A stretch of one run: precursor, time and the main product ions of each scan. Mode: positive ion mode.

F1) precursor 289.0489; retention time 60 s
strong (>30%): 279.0645 261.0542
medium (5-30%): 243.0436 235.0755 217.0646 215.0490 192.0329 174.0229 90.9764

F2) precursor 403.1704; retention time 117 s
strong (>30%): 194.0453 178.0488 166.0499
medium (5-30%): 386.9840 322.8518 289.1256 212.0549 196.0603 185.0806 160.1079 150.0816 129.0180 114.9666 91.9279 80.0378
weak (<5%): 107.0262

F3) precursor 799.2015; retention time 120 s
strong (>30%): 426.1004 231.0475 185.0420
medium (5-30%): 396.0900 203.0524 191.0550

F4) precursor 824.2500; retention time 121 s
strong (>30%): 242.0657 224.0554 196.0603
medium (5-30%): 181.0368

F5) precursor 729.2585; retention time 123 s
strong (>30%): 166.0499
medium (5-30%): 226.0710 194.0446 145.0491
weak (<5%): 85.0286

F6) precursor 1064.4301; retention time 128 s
strong (>30%): 541.1394 515.2627 393.1011 347.0950
medium (5-30%): 572.1587 365.1051 331.1000 319.0992 287.0732 259.0789 245.0619 203.0525 202.0451 201.0365 185.0424 169.0472 141.0521 113.0211 95.0103
weak (<5%): 303.1051

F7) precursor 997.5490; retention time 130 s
strong (>30%): 493.2806
medium (5-30%): 910.6340 777.8724 621.3045 505.2821 450.9305 265.0860 251.0702 91.9272
weak (<5%): 670.7762 254.2574 205.1033 184.8366

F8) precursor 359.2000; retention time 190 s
strong (>30%): 314.1377 177.0547
medium (5-30%): 207.0988 177.0879 145.0282 121.0650

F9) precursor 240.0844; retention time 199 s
strong (>30%): 172.0970 158.0813 87.0441
medium (5-30%): 240.0839

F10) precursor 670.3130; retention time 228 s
strong (>30%): 462.1913 351.0865 325.1068 307.0958
medium (5-30%): 323.0914 293.0803 292.0720 265.0855 201.0549 121.0647
weak (<5%): 297.1105 233.0600

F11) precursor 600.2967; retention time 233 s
strong (>30%): 453.2424
medium (5-30%): 525.2604 384.1706 350.2140 282.1523 270.1035 168.0838
weak (<5%): 231.0444

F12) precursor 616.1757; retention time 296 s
strong (>30%): 616.1777 557.1630
medium (5-30%): 498.1486
weak (<5%): 336.7546 298.9396 153.1612 110.0241

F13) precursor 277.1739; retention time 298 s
strong (>30%): 172.0970 87.0441
medium (5-30%): 277.1777 91.9264

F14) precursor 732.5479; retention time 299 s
strong (>30%): 184.0733 117.0910
medium (5-30%): 485.7563 405.0216 179.0474 175.1333 159.8798 132.0423

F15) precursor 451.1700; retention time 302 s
strong (>30%): 424.6837 323.1586 292.0817
medium (5-30%): 299.0977 136.0366 126.0995

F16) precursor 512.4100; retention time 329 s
strong (>30%): 133.0859 89.0597
medium (5-30%): 495.3892 327.2013 257.2475 177.1122 117.0911 87.0440 85.1013
weak (<5%): 447.3499 301.2733

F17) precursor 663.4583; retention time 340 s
strong (>30%): 607.3922 551.3275 495.2655 439.2034 383.1406
medium (5-30%): 663.4565 327.0777

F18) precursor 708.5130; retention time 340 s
strong (>30%): 663.4514 607.3886 551.3259 495.2662 439.2031
medium (5-30%): 419.0448 383.1414 327.0769 197.1237 187.9894 167.9330 91.9294 91.9245
weak (<5%): 86.0016

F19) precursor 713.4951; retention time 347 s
strong (>30%): 408.2378 352.1759 334.1635 288.1594
medium (5-30%): 538.9459 394.7009 355.4144 316.1544 312.6921 306.1690 298.1418 292.1557 270.1492 263.3072 260.1639 243.1365 242.1534
weak (<5%): 466.3444 334.1943 233.1561 84.8648

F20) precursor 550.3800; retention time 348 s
strong (>30%): 378.2274 360.2155 322.1636
medium (5-30%): 490.3538 304.1539 279.1743 91.9281

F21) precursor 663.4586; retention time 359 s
strong (>30%): 663.4659 607.3910 551.3281 495.2661 439.2036 383.1411
medium (5-30%): 407.2420 351.2135 345.1598 327.0784

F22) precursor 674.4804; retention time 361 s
strong (>30%): 239.0912
medium (5-30%): 391.2779 335.2186 257.1013 221.0812 211.0958 193.0858
weak (<5%): 421.2557 294.1319 165.0902 91.9279

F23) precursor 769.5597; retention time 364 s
strong (>30%): 352.1757 334.1650 195.0029
medium (5-30%): 509.2507 408.2368 394.1849 390.2277 316.1559 306.1703 298.1447 289.1427 288.1586 270.1493 260.1631 243.1374 242.1525 133.8917 91.9286 82.0709

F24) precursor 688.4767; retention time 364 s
strong (>30%): 688.4754
medium (5-30%): 628.4530 516.3286 308.1482 253.1067
weak (<5%): 252.0964 244.1330 223.1836 217.1233 216.1395 161.0965 115.8376 87.0035

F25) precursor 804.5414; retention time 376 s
strong (>30%): 736.5332 146.9818
medium (5-30%): 745.4756 621.4888 86.0963

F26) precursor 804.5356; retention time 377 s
strong (>30%): 736.5343 621.4843 146.9817
medium (5-30%): 745.4832 86.0964

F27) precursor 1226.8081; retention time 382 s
strong (>30%): 259.1688
medium (5-30%): 219.1744 203.1073

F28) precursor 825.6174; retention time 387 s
strong (>30%): 352.1757 334.1641 288.1591
medium (5-30%): 819.5449 596.2275 316.1535 306.1703 270.1485 260.1637 242.1540
weak (<5%): 214.1582

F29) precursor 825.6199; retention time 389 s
strong (>30%): 352.1754 334.1647 288.1589
medium (5-30%): 316.1539 306.1682 270.1479 260.1635 242.1538
weak (<5%): 243.1391

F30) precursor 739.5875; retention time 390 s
strong (>30%): 308.1484
medium (5-30%): 290.1379 262.1443 244.1335 234.1491
weak (<5%): 280.1536 272.1258 216.1383

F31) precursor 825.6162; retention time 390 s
strong (>30%): 352.1760 334.1655
medium (5-30%): 464.2997 316.1550 306.1673 298.0238 288.1587 270.1495 260.1641 243.1373 242.1532 91.9277
weak (<5%): 327.3641 256.7718 219.1573 82.9499

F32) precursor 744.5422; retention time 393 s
strong (>30%): 744.5374
medium (5-30%): 684.5167 632.4125 572.3938 308.1489 305.1703 91.9260
weak (<5%): 460.2666 424.1378 347.7224 253.1051 244.1327 189.0900

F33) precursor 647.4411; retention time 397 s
strong (>30%): 591.3599 535.2988 479.2357 423.1711
medium (5-30%): 587.4266 367.1108 287.7748 108.1119 91.9248

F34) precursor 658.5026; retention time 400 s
strong (>30%): 658.5014
medium (5-30%): 546.3751 434.2525 227.0915
weak (<5%): 619.9276 416.2369 225.0756 181.0858 153.0911

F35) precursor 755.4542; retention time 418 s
strong (>30%): 755.4584
medium (5-30%): 475.2179 453.2393 409.9222 325.2101 312.3092 176.8637 156.9639 91.9243 78.0853

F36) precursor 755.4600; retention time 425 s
strong (>30%): 755.4571
medium (5-30%): 701.9388 475.2179 453.2385 425.1335 325.2110 156.9636

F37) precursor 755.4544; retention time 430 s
strong (>30%): 755.4599 475.2222 325.2117
medium (5-30%): 745.0826 690.2047 453.2390 196.9927 156.9645
weak (<5%): 323.0112 281.2076 248.1254 232.2784 95.8673

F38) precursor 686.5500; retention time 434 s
strong (>30%): 241.0705 197.0808 195.0653 169.0496
medium (5-30%): 315.1432 297.1330 259.0816 223.0604 179.0706 169.0862 167.0704 151.0756 123.0803
weak (<5%): 141.0546

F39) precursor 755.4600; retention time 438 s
strong (>30%): 755.4603
medium (5-30%): 475.2182 453.2351 325.2099 156.9635
weak (<5%): 613.9882 497.7163 487.9588 201.8954 141.9359 83.0855

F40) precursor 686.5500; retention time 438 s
strong (>30%): 241.0708 169.0494
medium (5-30%): 387.3434 297.1310 259.0814 223.0605 197.0813 195.0654 169.0858 167.0703 151.0755 105.0700
weak (<5%): 416.9298

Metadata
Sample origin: Zea mays
Acquired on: Q-Exactive
Preparation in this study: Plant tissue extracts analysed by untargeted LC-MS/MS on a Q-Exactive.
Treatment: uninoculated control
Time: time point T1
Material: root
Dataset: Corn Time Laps II
MassIVE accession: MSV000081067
